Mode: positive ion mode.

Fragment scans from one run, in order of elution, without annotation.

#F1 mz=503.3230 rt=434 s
msms = [(503.3295, 999), (501.3645, 399), (283.2622, 136), (155.0110, 116), (488.3563, 106), (492.3256, 102), (80.9471, 92), (284.2714, 92), (481.8447, 92), (85.1008, 82), (153.0922, 82), (223.0425, 82), (307.2641, 78), (89.0608, 75), (188.0951, 75), (357.2212, 75), (492.3068, 75), (457.3031, 68), (359.0792, 65), (439.3506, 65), (481.2505, 65), (287.0332, 61)]

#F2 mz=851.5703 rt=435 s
msms = [(851.5733, 999), (849.5673, 52), (850.0033, 42), (197.1544, 33), (600.3950, 32), (311.2569, 29), (198.0915, 29), (241.0741, 29), (589.4371, 28), (340.2328, 26), (817.5006, 26), (113.1321, 25), (184.0736, 25), (586.4232, 25), (392.9300, 24), (519.3596, 24), (695.4584, 24), (769.3708, 24), (596.3289, 23), (793.7604, 23), (202.9981, 22), (243.1635, 21)]

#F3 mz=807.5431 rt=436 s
msms = [(807.5478, 999), (790.4631, 28), (805.5912, 26), (805.9998, 26), (638.3620, 22), (103.0180, 21), (671.4211, 21), (267.2264, 20), (805.5264, 20), (167.1392, 19), (804.5667, 19), (502.8437, 18), (693.5111, 18), (385.2425, 17), (191.1346, 16), (694.3355, 16), (745.6215, 16), (803.9380, 16), (692.4532, 16), (704.2842, 15), (283.2623, 15), (601.3113, 15)]

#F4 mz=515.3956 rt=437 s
msms = [(515.3945, 999), (133.0883, 71), (268.1541, 59), (318.9980, 52), (498.4015, 52), (108.0922, 50), (483.8888, 50), (99.1124, 48), (429.2779, 48), (472.2062, 48), (85.0619, 46), (125.0792, 44), (309.2838, 44), (473.3510, 42), (285.1498, 40), (360.2840, 38), (497.3470, 38), (512.4236, 38), (512.8436, 38), (343.3313, 36), (474.1404, 36), (459.3930, 34)]

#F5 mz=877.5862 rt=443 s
msms = [(877.5853, 999), (221.1404, 73), (688.4883, 65), (377.2257, 47), (873.5530, 45), (310.2789, 42), (268.1397, 40), (249.1529, 38), (422.1926, 38), (870.8655, 34), (790.5564, 32), (751.3691, 31), (845.4863, 31), (196.1045, 28), (487.9228, 28), (875.3191, 28), (283.1132, 27), (371.1602, 27), (173.0805, 26), (177.1090, 26), (254.1488, 26), (321.0629, 26)]

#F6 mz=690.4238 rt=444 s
msms = [(690.4283, 999), (686.9362, 205), (311.2973, 141), (688.4335, 126), (631.4425, 104), (688.7581, 101), (687.7732, 89), (133.0883, 80), (687.4541, 75), (309.2744, 72), (312.2890, 72), (688.9112, 69), (89.0593, 67), (687.4008, 60), (167.0943, 59), (323.8377, 57), (180.1155, 55), (338.8648, 54), (638.3385, 54), (155.0687, 50), (675.4153, 50), (682.7572, 50)]

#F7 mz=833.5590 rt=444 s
msms = [(833.5566, 999), (831.5569, 35), (632.6631, 34), (829.9850, 34), (662.2166, 32), (660.7180, 30), (829.0474, 30), (737.9331, 29), (553.3048, 28), (386.2387, 27), (645.0927, 27), (774.4775, 27), (601.8289, 24), (151.1069, 23), (385.2742, 23), (535.3295, 23), (675.4025, 23), (501.3190, 22), (567.4211, 22), (651.2700, 22), (238.0591, 21), (284.2672, 21)]

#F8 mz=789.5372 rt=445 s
msms = [(789.5347, 999), (603.5416, 67), (787.4784, 31), (786.7570, 30), (604.5300, 24), (310.2827, 24), (787.1221, 21), (177.1138, 20), (761.9758, 18), (294.1106, 17), (429.2390, 17), (438.1568, 17), (771.5616, 17), (87.0468, 16), (309.2734, 16), (724.4410, 16), (785.4100, 16), (189.1284, 16), (85.0996, 15), (757.9596, 15), (787.1802, 15), (266.7000, 14)]

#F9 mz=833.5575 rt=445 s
msms = [(833.5626, 999), (310.2819, 121), (814.4339, 67), (830.6091, 59), (551.3146, 58), (391.2301, 52), (651.3822, 51), (818.5540, 51), (831.5995, 49), (646.0485, 48), (831.4513, 46), (829.9434, 43), (537.8313, 42), (831.5114, 40), (184.0721, 38), (708.9379, 38), (743.3591, 38), (706.2988, 36), (829.7955, 35), (245.1217, 33), (650.0590, 33), (378.2288, 32)]

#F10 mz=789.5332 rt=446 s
msms = [(789.5320, 999), (603.5406, 29), (631.3918, 29), (165.1722, 27), (238.1200, 27), (690.4308, 27), (785.5683, 26), (507.2736, 26), (311.2732, 24), (350.0674, 24), (215.1290, 23), (199.1334, 21), (89.0593, 21), (676.4189, 21), (787.5958, 21), (686.4355, 20), (251.0913, 19), (785.5007, 18), (258.1756, 16), (350.2172, 16), (620.3074, 16), (754.4020, 16)]

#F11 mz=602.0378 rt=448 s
msms = [(602.0362, 999), (311.2949, 179), (598.8790, 139), (309.2830, 102), (133.0880, 81), (312.2925, 62), (599.8926, 56), (599.3738, 51), (177.1134, 33), (144.0745, 33), (321.2291, 32), (598.3779, 31), (568.2236, 30), (595.0784, 30), (189.1109, 29), (210.1140, 28), (235.1556, 27), (365.2593, 27), (431.8000, 26), (80.0539, 25), (595.3771, 25), (254.1417, 24)]

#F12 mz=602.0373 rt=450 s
msms = [(602.0375, 999), (311.2961, 263), (598.8864, 190), (599.3882, 94), (312.2980, 58), (598.3964, 58), (309.2784, 56), (188.1013, 50), (569.8772, 41), (177.1135, 35), (367.1955, 32), (89.0602, 30), (280.1637, 30), (590.8994, 30), (599.9147, 30), (600.0320, 29), (460.3847, 27), (221.1373, 26), (243.1453, 26), (310.2769, 26), (542.2676, 25)]

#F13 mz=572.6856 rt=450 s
msms = [(569.4028, 999), (572.6826, 717), (570.4052, 699), (311.2949, 172), (569.8787, 114), (312.2974, 103), (89.0573, 60), (133.0852, 46), (254.1412, 36), (287.1443, 36), (216.2736, 33), (109.1039, 30), (560.8575, 30), (235.0331, 29), (465.2381, 29), (276.0841, 28), (571.0325, 28), (540.8545, 27), (159.0921, 26), (189.0768, 26), (565.3594, 26), (526.2739, 24)]

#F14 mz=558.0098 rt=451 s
msms = [(558.0117, 999), (554.8636, 149), (311.2913, 141), (555.8685, 55), (312.3047, 43), (555.3770, 42), (309.2798, 42), (133.0844, 40), (177.1101, 39), (556.3387, 39), (232.1263, 38), (252.1780, 38), (343.7575, 30), (373.0967, 29), (545.0513, 28), (235.7951, 27), (188.1154, 26), (175.0966, 25), (335.2633, 24), (87.0457, 22), (181.0791, 22), (525.3458, 22)]

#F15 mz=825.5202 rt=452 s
msms = [(825.5184, 999), (311.2943, 223), (823.0278, 83), (312.3021, 80), (823.5527, 80), (822.5640, 68), (821.5917, 49), (221.1357, 48), (822.4929, 41), (199.1311, 39), (803.5003, 31), (502.2987, 29), (487.3065, 28), (798.3112, 27), (602.5001, 25), (737.4520, 25), (814.1856, 25), (125.0567, 24), (170.1204, 24), (627.9088, 24), (821.7117, 24), (155.1053, 22)]

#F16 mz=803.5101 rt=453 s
msms = [(803.5074, 999), (311.2948, 234), (801.5350, 132), (801.0262, 99), (312.2925, 65), (177.1118, 54), (265.1622, 37), (133.0849, 36), (221.1353, 32), (207.0958, 29), (441.2912, 28), (284.1215, 27), (154.9463, 26), (799.5456, 24), (139.0745, 23), (473.2267, 23), (339.2139, 23), (173.1480, 22), (199.1296, 22), (120.9821, 21), (184.0757, 21), (123.1177, 20)]

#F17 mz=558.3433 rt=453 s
msms = [(558.3466, 999), (311.2922, 118), (555.8596, 101), (89.0611, 79), (133.0852, 79), (97.1080, 62), (552.3249, 57), (325.2745, 53), (221.1410, 47), (551.3480, 46), (411.3562, 44), (460.7140, 44), (189.1258, 41), (536.3000, 40), (541.3260, 40), (87.0450, 37), (221.0947, 37), (550.6873, 35), (554.8409, 35), (556.4038, 35), (467.9223, 34), (520.3146, 34)]

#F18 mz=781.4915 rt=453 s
msms = [(781.4920, 999), (311.2959, 231), (779.0177, 140), (779.5214, 124), (312.2964, 64), (777.5218, 34), (778.4841, 34), (146.1158, 27), (754.4431, 25), (689.5381, 23), (779.8225, 22), (409.3243, 21), (730.3430, 21), (243.1632, 20), (663.0115, 20), (615.4160, 19), (779.6917, 19), (307.1753, 18), (355.2497, 18), (609.8719, 18), (91.0673, 18), (199.1285, 18)]

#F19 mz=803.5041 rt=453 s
msms = [(803.5026, 999), (311.2955, 146), (801.0291, 118), (801.5266, 118), (312.2986, 65), (144.0735, 55), (792.5086, 34), (184.0739, 31), (118.1022, 29), (799.5068, 29), (136.1221, 26), (781.5059, 26), (168.0980, 26), (670.9071, 26), (310.2540, 25), (343.0920, 25), (759.5090, 25), (183.0945, 24), (203.1423, 24), (353.3117, 24), (698.4146, 24), (801.6390, 24)]

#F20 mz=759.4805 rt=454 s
msms = [(759.4797, 999), (311.2992, 221), (756.9919, 82), (757.5076, 78), (312.2975, 60), (265.1744, 35), (177.1135, 24), (757.4595, 19), (112.0175, 19), (748.4799, 19), (755.9572, 19), (633.4279, 16), (254.1456, 15), (375.2405, 15), (728.5052, 15), (433.2593, 14), (197.0725, 14), (80.0535, 13), (166.0811, 13), (283.0110, 13), (754.1486, 13), (737.4506, 13)]

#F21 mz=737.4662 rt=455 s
msms = [(737.4661, 999), (311.2943, 105), (734.9890, 85), (735.4915, 77), (734.5044, 55), (133.0851, 41), (312.2974, 32), (726.9819, 24), (89.0592, 23), (313.2917, 21), (733.5131, 20), (733.5511, 20), (279.2215, 17), (408.7273, 16), (243.1455, 15), (314.3161, 14), (283.2539, 14), (177.1143, 13), (265.1706, 13), (319.0498, 13), (325.2729, 13), (446.1682, 13)]

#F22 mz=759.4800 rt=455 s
msms = [(759.4812, 999), (311.2958, 173), (757.4982, 79), (312.2961, 52), (757.0187, 52), (756.9783, 39), (748.4839, 27), (320.1838, 26), (727.4250, 25), (215.1271, 25), (219.1325, 25), (700.8683, 24), (756.4482, 23), (365.2820, 22), (376.1878, 22), (749.0004, 22), (131.0646, 21), (335.2247, 21), (87.0457, 20), (89.0579, 20), (331.7078, 20), (755.6035, 20)]

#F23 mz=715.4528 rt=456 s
msms = [(715.4540, 999), (311.2944, 155), (713.4827, 64), (712.9682, 55), (177.1119, 37), (312.3002, 34), (712.4388, 24), (243.1538, 22), (340.2091, 22), (622.3738, 22), (89.0566, 20), (704.4603, 20), (552.1722, 17), (713.9204, 17), (221.1371, 17), (445.3846, 17), (711.4286, 17), (186.1133, 16), (155.1003, 15), (253.0966, 15), (343.7437, 15), (438.2658, 15)]

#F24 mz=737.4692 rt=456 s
msms = [(737.4650, 999), (311.2948, 222), (735.4943, 113), (734.9855, 90), (734.5172, 69), (733.5182, 58), (312.3041, 46), (735.4427, 30), (726.4718, 27), (726.9639, 27), (593.4760, 24), (265.1679, 24), (621.3864, 24), (673.3887, 23), (657.4680, 20), (671.4178, 20), (243.1525, 19), (99.0745, 18), (699.7313, 18), (503.2954, 17), (727.4717, 17), (89.0593, 16)]

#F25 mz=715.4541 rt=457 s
msms = [(715.4521, 999), (311.2926, 115), (312.3017, 55), (712.9704, 53), (133.0868, 37), (712.4711, 32), (713.4587, 31), (89.0561, 27), (221.1311, 24), (705.4929, 19), (377.2070, 18), (307.0076, 17), (705.4460, 16), (343.2480, 16), (683.4434, 15), (113.1303, 15), (347.2439, 15), (581.8068, 15), (245.1166, 14), (313.2953, 14), (101.0599, 14), (401.2206, 14)]

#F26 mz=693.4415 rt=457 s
msms = [(693.4418, 999), (311.2949, 221), (691.4642, 80), (690.9510, 55), (690.5037, 51), (312.2995, 40), (689.9431, 29), (691.5231, 28), (690.4659, 28), (199.1416, 25), (131.0652, 24), (103.0723, 21), (200.1258, 21), (443.3792, 21), (168.1269, 21), (644.9981, 21), (199.1246, 20), (333.1932, 20), (660.3986, 19), (265.1636, 18), (332.2560, 18), (307.2413, 18)]

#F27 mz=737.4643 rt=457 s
msms = [(737.4644, 999), (735.5017, 195), (311.2992, 126), (734.9852, 120), (733.5008, 84), (733.9632, 60), (734.4979, 57), (733.5656, 43), (677.6626, 37), (337.2339, 33), (133.0871, 32), (213.0072, 32), (569.3144, 32), (177.1147, 31), (111.1090, 30), (327.1682, 30), (95.0836, 29), (312.2922, 28), (450.2297, 28), (229.1378, 27), (324.2650, 27), (323.2472, 26)]

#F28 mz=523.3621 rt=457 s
msms = [(523.3635, 999), (521.3490, 124), (521.3085, 91), (177.1123, 83), (245.1310, 61), (133.0853, 57), (309.2690, 46), (347.2018, 45), (499.3078, 43), (171.0884, 42), (521.3915, 42), (313.2699, 39), (452.9370, 39), (89.0617, 36), (309.1390, 34), (339.2883, 34), (356.9122, 34), (447.3400, 34), (487.1602, 31), (168.0284, 28), (228.2446, 28), (505.0421, 28)]

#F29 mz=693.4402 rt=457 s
msms = [(693.4421, 999), (311.2978, 129), (690.9664, 116), (691.4559, 76), (690.4775, 34), (690.4565, 30), (221.1403, 26), (177.1128, 25), (682.7879, 25), (690.4089, 24), (219.1237, 20), (312.3011, 20), (287.6839, 17), (133.0868, 16), (87.0518, 15), (191.0798, 14), (691.9193, 14), (102.0647, 13), (601.4084, 13), (89.0608, 13), (689.4314, 13), (273.1571, 12)]

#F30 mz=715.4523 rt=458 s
msms = [(715.4525, 999), (311.2949, 83), (712.9774, 57), (711.9579, 53), (713.4659, 42), (177.1115, 36), (712.4441, 31), (89.0593, 30), (702.9562, 30), (221.1498, 29), (309.2904, 29), (313.3089, 29), (263.1536, 26), (133.0850, 25), (691.9921, 25), (712.9384, 25), (151.0724, 24), (703.6520, 24), (378.3279, 22), (199.1306, 21), (504.2942, 21), (188.1103, 20)]

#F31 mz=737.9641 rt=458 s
msms = [(737.9684, 999), (311.2964, 252), (734.4944, 120), (734.9646, 79), (735.9853, 64), (735.5159, 56), (277.1062, 50), (364.1959, 50), (735.4564, 49), (165.0524, 46), (637.8658, 44), (226.9831, 42), (313.3075, 42), (133.0854, 40), (736.0314, 40), (727.4096, 39), (735.3749, 39), (431.3154, 38), (463.2476, 38), (625.3865, 38), (285.2708, 36), (497.3524, 36)]

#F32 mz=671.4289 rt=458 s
msms = [(671.4250, 999), (311.2940, 180), (669.4562, 98), (668.9400, 71), (177.1093, 45), (235.1529, 28), (309.2850, 24), (210.1147, 23), (312.3050, 23), (667.9069, 22), (196.8691, 20), (452.7679, 19), (623.7225, 19), (601.3635, 17), (298.2854, 17), (121.0677, 15), (657.4847, 15), (669.0287, 15), (221.1348, 15), (310.1318, 15), (660.4325, 15), (230.1597, 14)]

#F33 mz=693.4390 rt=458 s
msms = [(693.4384, 999), (691.4529, 139), (311.2953, 134), (690.4786, 85), (133.0860, 62), (690.9596, 61), (689.4753, 48), (309.1717, 31), (177.1091, 29), (309.2780, 28), (223.1294, 27), (399.3529, 27), (423.2359, 27), (507.3968, 25), (221.1405, 24), (562.8771, 24), (635.3643, 23), (690.5301, 23), (667.9131, 21), (690.8904, 20), (409.1797, 19), (476.3006, 19)]

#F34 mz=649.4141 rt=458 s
msms = [(649.4139, 999), (311.2928, 191), (647.4582, 69), (646.9254, 57), (646.4620, 54), (312.2958, 50), (298.1679, 44), (645.4755, 44), (177.1089, 29), (638.9193, 28), (646.4097, 28), (117.0900, 26), (365.7775, 25), (499.3564, 23), (646.5078, 21), (400.1318, 20), (265.1612, 19), (140.0415, 19), (164.9325, 18), (573.7683, 18), (245.2157, 17), (312.2691, 17)]

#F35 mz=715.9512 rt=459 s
msms = [(715.9518, 999), (311.2944, 185), (713.4627, 155), (712.9774, 75), (309.2778, 58), (711.2465, 53), (243.1543, 50), (176.1535, 48), (439.3417, 48), (713.9067, 46), (485.2264, 44), (639.3517, 44), (210.1155, 43), (319.2171, 43), (592.3476, 43), (652.8853, 43), (87.0433, 40), (683.9381, 40), (704.9416, 40), (683.4409, 39), (573.8531, 37), (350.2538, 36)]

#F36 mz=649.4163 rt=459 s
msms = [(649.4137, 999), (311.2961, 140), (177.1109, 52), (312.2969, 35), (647.4404, 31), (645.4304, 30), (638.4283, 25), (80.0540, 24), (200.1267, 22), (638.9005, 22), (646.4433, 20), (133.0855, 19), (647.4101, 19), (155.1004, 18), (175.0972, 18), (636.9307, 17), (311.2378, 17), (583.8801, 17), (605.3851, 17), (643.8780, 17), (645.9307, 17), (166.0893, 16)]

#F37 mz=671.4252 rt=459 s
msms = [(671.4272, 999), (311.2933, 161), (668.9525, 78), (133.0840, 64), (660.9382, 52), (668.4264, 52), (669.4345, 46), (312.2959, 38), (300.1879, 38), (669.4828, 31), (371.1012, 29), (506.3279, 29), (624.3058, 28), (528.2934, 26), (117.0878, 25), (134.0918, 24), (529.3406, 24), (620.3854, 24), (287.1760, 23), (587.8474, 23), (228.1575, 22), (102.0660, 21)]

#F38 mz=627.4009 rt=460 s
msms = [(627.4006, 999), (624.0339, 175), (311.2963, 119), (624.9198, 94), (177.1114, 89), (625.4212, 76), (133.0850, 61), (312.3047, 33), (624.3871, 33), (377.2218, 29), (312.9989, 24), (207.0339, 23), (265.1604, 22), (355.1731, 22), (476.9916, 22), (625.0306, 22), (485.2711, 19), (280.9363, 18), (254.1441, 18), (458.2808, 18), (254.9236, 17), (263.2371, 17)]

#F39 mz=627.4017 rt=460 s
msms = [(627.3994, 999), (311.2997, 110), (624.0342, 60), (624.9114, 40), (477.9956, 25), (133.0851, 25), (254.1312, 23), (177.1157, 22), (538.8401, 22), (624.4065, 22), (625.4166, 21), (89.0585, 20), (312.2999, 20), (361.2783, 19), (275.1813, 19), (613.6537, 18), (569.3390, 17), (617.3864, 17), (624.8495, 17), (207.0000, 17), (309.2761, 16), (539.3156, 16)]

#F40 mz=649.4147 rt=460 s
msms = [(649.4146, 999), (311.2883, 117), (647.4671, 102), (645.4494, 81), (646.4604, 78), (646.4025, 75), (646.9301, 65), (133.0778, 56), (646.5021, 45), (177.1094, 41), (312.2961, 35), (631.2217, 33), (525.2402, 31), (506.3092, 30), (605.3849, 27), (341.2802, 26), (616.3828, 26), (646.7320, 26), (409.3458, 24), (284.2662, 23), (321.2228, 23), (549.0392, 23)]

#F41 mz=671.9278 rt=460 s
msms = [(671.9287, 999), (311.2984, 149), (669.4557, 108), (667.9020, 93), (419.1860, 71), (668.9653, 59), (243.1526, 50), (573.3699, 50), (442.3548, 43), (661.9450, 42), (367.3623, 40), (177.0883, 39), (297.2752, 37), (669.9651, 37), (228.1285, 36), (366.0038, 36), (669.9036, 36), (469.3639, 34), (168.1297, 33), (489.3064, 33), (499.2758, 33), (89.0591, 31)]

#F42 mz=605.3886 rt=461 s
msms = [(605.3887, 999), (311.2913, 143), (602.4327, 93), (312.3011, 48), (184.9792, 33), (603.4139, 33), (602.8911, 26), (591.3815, 24), (179.9922, 24), (356.0474, 23), (603.4512, 22), (601.9292, 22), (166.0953, 21), (560.1232, 21), (411.3688, 20), (600.7173, 19), (221.1393, 18), (310.3042, 18), (199.1306, 17), (233.1542, 16), (525.3410, 16), (133.0849, 15)]

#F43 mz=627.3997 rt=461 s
msms = [(627.4012, 999), (624.0386, 136), (311.2993, 70), (624.9594, 46), (312.3287, 35), (400.2644, 32), (624.9258, 29), (543.0365, 28), (625.4191, 27), (613.3307, 26), (617.4469, 25), (331.9610, 24), (312.3028, 23), (344.2518, 22), (616.9113, 22), (392.2093, 22), (107.9523, 20), (190.9646, 20), (265.1656, 20), (80.9442, 20), (375.2141, 20), (568.7693, 20)]

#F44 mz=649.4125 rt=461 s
msms = [(649.4155, 999), (311.2960, 119), (646.4651, 81), (647.4471, 53), (647.4066, 45), (133.0895, 40), (646.9464, 39), (177.1192, 29), (80.0547, 25), (321.2295, 25), (427.3558, 25), (528.3047, 24), (185.1348, 23), (188.1000, 23), (132.0714, 21), (155.0979, 21), (171.1415, 21), (646.3375, 21), (138.9039, 20), (174.1384, 20), (317.1727, 20), (549.4064, 20)]

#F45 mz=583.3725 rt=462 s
msms = [(583.3737, 999), (311.2963, 137), (133.0879, 40), (312.3029, 39), (580.3698, 31), (581.4004, 31), (335.3142, 27), (580.8673, 19), (283.1514, 19), (177.1115, 18), (345.2157, 17), (391.4736, 17), (243.9334, 16), (580.6749, 16), (232.1850, 16), (573.3835, 16), (245.2180, 14), (89.0607, 14), (113.0596, 14), (351.1785, 14), (568.3710, 14), (581.3681, 14)]

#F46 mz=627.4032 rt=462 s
msms = [(627.4010, 999), (311.2938, 103), (624.0345, 55), (625.0524, 46), (625.4064, 46), (624.9348, 31), (439.3487, 31), (133.0947, 28), (170.9860, 28), (89.0609, 27), (623.8833, 27), (301.1739, 24), (353.9707, 24), (309.2805, 23), (238.1248, 22), (320.1794, 22), (443.3336, 22), (288.9379, 21), (267.9481, 20), (440.3525, 20), (520.0000, 20), (151.1124, 19)]

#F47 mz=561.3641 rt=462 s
msms = [(561.3622, 999), (311.2973, 467), (558.4439, 145), (558.4073, 140), (558.2980, 131), (430.8481, 98), (303.1175, 87), (509.5399, 87), (210.1131, 84), (559.3210, 84), (155.0641, 81), (282.1508, 78), (349.2034, 73), (91.0645, 70), (124.0805, 67), (367.2195, 67), (329.2086, 64), (133.0870, 62), (141.1639, 59), (207.1166, 59), (443.3754, 59), (559.3900, 59)]

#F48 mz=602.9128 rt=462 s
msms = [(311.2983, 999), (594.8959, 398), (309.2043, 306), (327.2035, 282), (255.2283, 270), (543.1942, 257), (312.2970, 221), (101.0633, 208), (311.0516, 208), (585.8833, 196), (600.7018, 196), (155.1045, 190), (370.2296, 190), (481.2695, 184), (276.1518, 172), (365.2527, 166), (553.4597, 159), (257.0680, 153), (115.0820, 147), (151.0731, 147), (294.0997, 147), (464.2605, 147)]

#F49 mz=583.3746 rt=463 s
msms = [(583.3757, 999), (311.2935, 78), (133.0829, 43), (89.0581, 28), (312.2997, 28), (166.0917, 26), (313.2962, 21), (580.8906, 20), (581.2930, 19), (134.0880, 18), (581.3854, 17), (113.1414, 16), (208.1255, 14), (253.1464, 14), (451.2825, 14), (411.0949, 13), (562.1872, 13), (81.0677, 12), (188.1106, 12), (276.1539, 12), (330.2366, 12), (579.8594, 12)]

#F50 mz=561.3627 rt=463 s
msms = [(561.3605, 999), (311.2995, 195), (558.4079, 52), (532.4573, 46), (543.3105, 42), (216.8864, 35), (133.0951, 34), (163.0144, 34), (340.1102, 34), (265.0992, 33), (551.8994, 32), (547.1572, 31), (312.1897, 30), (125.0957, 28), (210.9530, 28), (188.1637, 27), (559.8139, 27), (177.0942, 22), (224.1866, 22), (309.3016, 22), (176.9335, 21), (265.1630, 21)]

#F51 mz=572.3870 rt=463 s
msms = [(569.3933, 999), (311.3031, 396), (388.2793, 346), (232.1369, 317), (183.0507, 307), (570.3636, 307), (254.1414, 287), (429.1781, 277), (119.0874, 257), (570.2838, 257), (81.0718, 237), (569.2713, 237), (568.8430, 228), (177.1134, 218), (329.1648, 208), (528.4025, 208), (569.8607, 208), (501.3610, 188), (539.8514, 188), (570.5331, 178), (569.3210, 168), (211.9216, 158)]

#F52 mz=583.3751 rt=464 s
msms = [(583.3709, 999), (311.2976, 133), (580.3680, 43), (581.3696, 42), (124.0814, 32), (309.2714, 31), (423.2253, 31), (578.3410, 30), (386.2329, 28), (168.9870, 26), (347.0140, 26), (289.1857, 23), (300.2326, 22), (309.1305, 22), (80.9450, 22), (343.2479, 22), (393.3432, 22), (271.1295, 21), (310.2774, 21), (393.2440, 21), (477.2745, 21), (161.1355, 20)]

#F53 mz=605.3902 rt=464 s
msms = [(605.3898, 999), (311.2975, 194), (602.3828, 77), (603.4300, 69), (602.4271, 54), (603.4034, 45), (312.2875, 43), (303.1611, 40), (207.1332, 39), (539.3298, 39), (603.8516, 37), (603.3514, 36), (309.1911, 32), (164.1336, 31), (188.0998, 31), (219.0575, 31), (476.2866, 31), (596.6292, 31), (433.2908, 30), (511.3764, 29), (199.1491, 27), (485.3646, 26)]

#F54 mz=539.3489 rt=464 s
msms = [(539.3483, 999), (311.2967, 143), (537.3732, 70), (312.2979, 64), (133.0783, 27), (479.3589, 24), (406.2447, 24), (485.3434, 19), (482.1646, 17), (89.0593, 15), (114.1344, 15), (254.1573, 15), (282.2806, 15), (472.0691, 15), (536.3953, 15), (101.0563, 14), (188.1019, 14), (519.2311, 14), (520.4755, 14), (211.0979, 13), (281.2946, 13), (537.2803, 13)]

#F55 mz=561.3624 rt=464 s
msms = [(561.3612, 999), (311.2959, 121), (312.3019, 37), (558.3387, 36), (558.3970, 35), (559.5217, 33), (373.7123, 28), (539.8438, 28), (313.3074, 27), (558.8876, 27), (181.1226, 26), (559.4069, 25), (461.2016, 24), (81.0699, 23), (199.1257, 22), (391.1929, 21), (544.0319, 20), (183.0093, 18), (215.1304, 18), (297.0325, 17), (292.9721, 16), (545.4341, 16)]

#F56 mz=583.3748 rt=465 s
msms = [(583.3751, 999), (311.2928, 131), (581.4052, 78), (392.4618, 60), (343.3369, 50), (121.1023, 46), (118.1014, 38), (286.2763, 38), (89.0603, 36), (306.6822, 33), (560.9222, 33), (297.2690, 32), (218.0943, 31), (557.4416, 31), (145.1229, 29), (315.6999, 29), (365.2298, 29), (459.0248, 29), (580.3672, 29), (250.8779, 28), (87.0455, 26), (232.1290, 26)]

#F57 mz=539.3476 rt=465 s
msms = [(539.3474, 999), (311.2940, 67), (537.3686, 39), (312.3034, 22), (133.0842, 18), (155.1050, 18), (335.1905, 18), (205.0832, 16), (365.1070, 15), (500.3083, 14), (177.1127, 14), (267.1644, 14), (352.2636, 14), (509.2863, 14), (374.2462, 13), (443.3742, 13), (351.1806, 13), (283.0290, 12), (210.1097, 12), (261.1517, 12), (528.3659, 12), (83.0879, 11)]

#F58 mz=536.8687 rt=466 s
msms = [(311.2975, 999), (133.0825, 395), (221.1374, 373), (535.3602, 362), (293.2263, 340), (485.9005, 340), (125.0200, 307), (396.2283, 307), (178.1239, 274), (133.1036, 263), (418.9899, 263), (242.2180, 252), (281.0833, 241), (529.3616, 241), (188.1561, 220), (267.2670, 220), (481.2585, 220), (496.3417, 220), (359.2045, 209), (97.1017, 198), (237.1753, 198), (282.2822, 198)]

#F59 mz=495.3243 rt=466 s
msms = [(495.3231, 999), (311.2940, 134), (133.0904, 85), (221.1402, 77), (477.3120, 44), (493.3848, 44), (89.0505, 41), (177.1097, 41), (435.2289, 40), (492.8137, 40), (454.3280, 38), (287.1492, 37), (493.2982, 37), (381.2794, 35), (453.3370, 35), (439.3585, 34), (135.0819, 32), (81.0689, 31), (427.9867, 31), (382.3242, 29), (437.2990, 29), (191.1214, 28)]

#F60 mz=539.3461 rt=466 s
msms = [(539.3505, 999), (537.3766, 176), (311.2945, 85), (537.3400, 81), (133.0892, 50), (175.1172, 43), (123.0420, 42), (283.0111, 38), (506.3451, 35), (278.1268, 32), (528.8562, 32), (135.1096, 31), (313.2970, 31), (456.3311, 31), (510.8277, 30), (210.1163, 28), (217.1012, 28), (250.1928, 28), (312.2948, 28), (338.1357, 28), (150.0242, 27), (253.9809, 27)]
